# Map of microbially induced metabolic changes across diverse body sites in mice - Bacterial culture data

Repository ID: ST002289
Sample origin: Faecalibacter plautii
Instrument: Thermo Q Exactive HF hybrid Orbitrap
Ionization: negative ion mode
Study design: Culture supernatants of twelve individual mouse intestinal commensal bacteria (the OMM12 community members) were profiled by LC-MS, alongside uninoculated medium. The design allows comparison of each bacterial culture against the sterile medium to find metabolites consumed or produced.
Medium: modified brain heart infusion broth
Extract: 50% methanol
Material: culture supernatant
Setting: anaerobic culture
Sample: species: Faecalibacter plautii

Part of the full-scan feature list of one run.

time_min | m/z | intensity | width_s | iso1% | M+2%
4.31 | 160.841 | 2.9e4 | 40 | - | -
4.31 | 176.874 | 2.7e4 | 23 | - | -
4.31 | 269.853 | 2.5e4 | 9 | - | -
4.31 | 108.935 | 1.8e4 | 38 | - | -
4.31 | 278.827 | 1.5e4 | 23 | - | -
4.31 | 280.824 | 1.2e4 | 11 | - | -
4.31 | 225.914 | 1.1e4 | 16 | - | -
4.31 | 430.028 | 1.0e4 | 43 | - | -
4.32 | 89.009 | 4.8e4 | 9 | - | -
4.32 | 157.871 | 4.6e4 | 6 | - | -
4.32 | 214.071 | 3.5e4 | 6 | - | -
4.32 | 245.077 | 1.5e4 | 6 | - | -
4.34 | 89.040 | 5.6e4 | 9 | - | -
4.35 | 159.869 | 1.4e4 | 9 | - | -
4.35 | 299.918 | 1.0e4 | 34 | - | -
4.36 | 425.239 | 6.7e4 | 9 | 17 | -
4.36 | 249.807 | 3.7e4 | 6 | - | -
4.36 | 246.846 | 3.0e4 | 8 | - | -
4.36 | 237.039 | 1.7e4 | 4 | - | -
4.36 | 170.045 | 1.6e4 | 18 | - | -
4.37 | 160.061 | 1.0e5 | 8 | - | -
4.37 | 300.098 | 7.3e4 | 5 | - | -
4.37 | 297.069 | 6.1e4 | 6 | 11 | -
4.37 | 336.080 | 3.6e4 | 7 | - | -
4.37 | 244.849 | 2.9e4 | 8 | - | -
4.37 | 259.129 | 2.8e4 | 7 | - | -
4.37 | 341.095 | 2.7e4 | 6 | - | -
4.37 | 265.058 | 2.1e4 | 6 | - | -
4.37 | 139.003 | 1.3e4 | 8 | - | -
4.37 | 230.080 | 1.3e4 | 13 | - | -
4.37 | 409.145 | 1.0e4 | 6 | - | -
4.37 | 373.032 | 1.0e4 | 6 | - | -
4.38 | 283.067 | 9.0e4 | 7 | - | -
4.38 | 314.098 | 8.4e4 | 6 | 13 | -
4.38 | 372.158 | 3.9e4 | 5 | 14 | -
4.38 | 459.171 | 3.3e4 | 6 | 15 | -
4.38 | 329.006 | 2.6e4 | 8 | - | -
4.38 | 200.056 | 1.6e4 | 6 | - | -
4.38 | 514.187 | 1.4e4 | 7 | - | -
4.38 | 287.040 | 1.3e4 | 9 | - | -
4.38 | 251.064 | 1.1e4 | 6 | - | -
4.40 | 298.128 | 4.4e4 | 5 | 13 | -
4.41 | 262.038 | 3.3e4 | 6 | - | -
4.42 | 135.001 | 1.0e5 | 7 | 5 | -
4.42 | 135.060 | 5.9e4 | 3 | - | -
4.42 | 146.045 | 5.5e4 | 12 | - | -
4.42 | 89.040 | 3.0e4 | 2 | - | -
4.42 | 365.120 | 2.6e4 | 5 | - | -
4.42 | 352.873 | 2.0e4 | 5 | - | -
4.43 | 374.170 | 2.7e4 | 5 | 30 | -
4.43 | 354.871 | 2.3e4 | 5 | - | -
4.43 | 157.967 | 2.2e4 | 25 | - | -
4.43 | 212.978 | 2.1e4 | 6 | - | -
4.43 | 274.955 | 1.5e4 | 5 | - | -
4.43 | 277.049 | 1.4e4 | 5 | - | -
4.43 | 198.968 | 1.2e4 | 7 | - | -
4.44 | 114.056 | 9.5e4 | 5 | - | -
4.44 | 247.044 | 4.9e4 | 6 | - | -
4.44 | 260.020 | 3.4e4 | 5 | - | -
4.44 | 291.957 | 2.8e4 | 5 | - | -
4.44 | 157.012 | 2.8e4 | 5 | - | -
4.44 | 173.004 | 2.6e4 | 5 | - | -
4.44 | 346.976 | 2.4e4 | 5 | - | -
4.44 | 280.960 | 2.1e4 | 5 | - | -
4.44 | 226.082 | 1.8e4 | 6 | - | -
4.44 | 162.982 | 1.8e4 | 11 | - | -
4.44 | 339.903 | 1.8e4 | 5 | - | -
4.44 | 328.071 | 1.7e4 | 4 | - | -
4.44 | 332.990 | 1.4e4 | 5 | - | -
4.44 | 320.891 | 1.2e4 | 4 | - | -
4.44 | 101.941 | 1.0e4 | 27 | - | -
4.45 | 171.007 | 9.4e4 | 6 | - | -
4.45 | 220.047 | 8.8e4 | 6 | 12 | -
4.45 | 181.036 | 7.3e4 | 6 | - | -
4.45 | 234.955 | 7.2e4 | 5 | - | -
4.45 | 186.045 | 5.0e4 | 8 | - | -
4.45 | 158.045 | 3.6e4 | 7 | - | -
4.45 | 271.005 | 2.7e4 | 6 | - | -
4.45 | 284.957 | 2.1e4 | 8 | - | -
4.45 | 192.989 | 2.0e4 | 6 | - | -
4.45 | 519.211 | 1.8e4 | 4 | - | -
4.45 | 218.992 | 1.7e4 | 6 | - | -
4.45 | 277.072 | 1.6e4 | 7 | - | -
4.45 | 293.050 | 1.6e4 | 4 | - | -
4.45 | 245.946 | 1.6e4 | 23 | - | -
4.45 | 299.030 | 1.5e4 | 5 | - | -
4.45 | 184.934 | 1.5e4 | 24 | - | -
4.45 | 263.017 | 1.4e4 | 6 | - | -
4.45 | 304.046 | 1.3e4 | 5 | - | -
4.45 | 412.207 | 1.3e4 | 5 | - | -
4.45 | 173.925 | 1.3e4 | 44 | - | -
4.45 | 314.902 | 1.3e4 | 4 | - | -
4.45 | 324.986 | 1.2e4 | 3 | - | -
4.45 | 385.153 | 1.2e4 | 4 | - | -
4.45 | 229.915 | 1.1e4 | 56 | - | -
4.45 | 359.144 | 1.1e4 | 6 | - | -
4.45 | 416.202 | 1.1e4 | 5 | - | -
4.45 | 321.963 | 1.1e4 | 5 | - | -
4.45 | 240.967 | 1.1e4 | 25 | - | -
4.45 | 348.947 | 1.0e4 | 5 | - | -
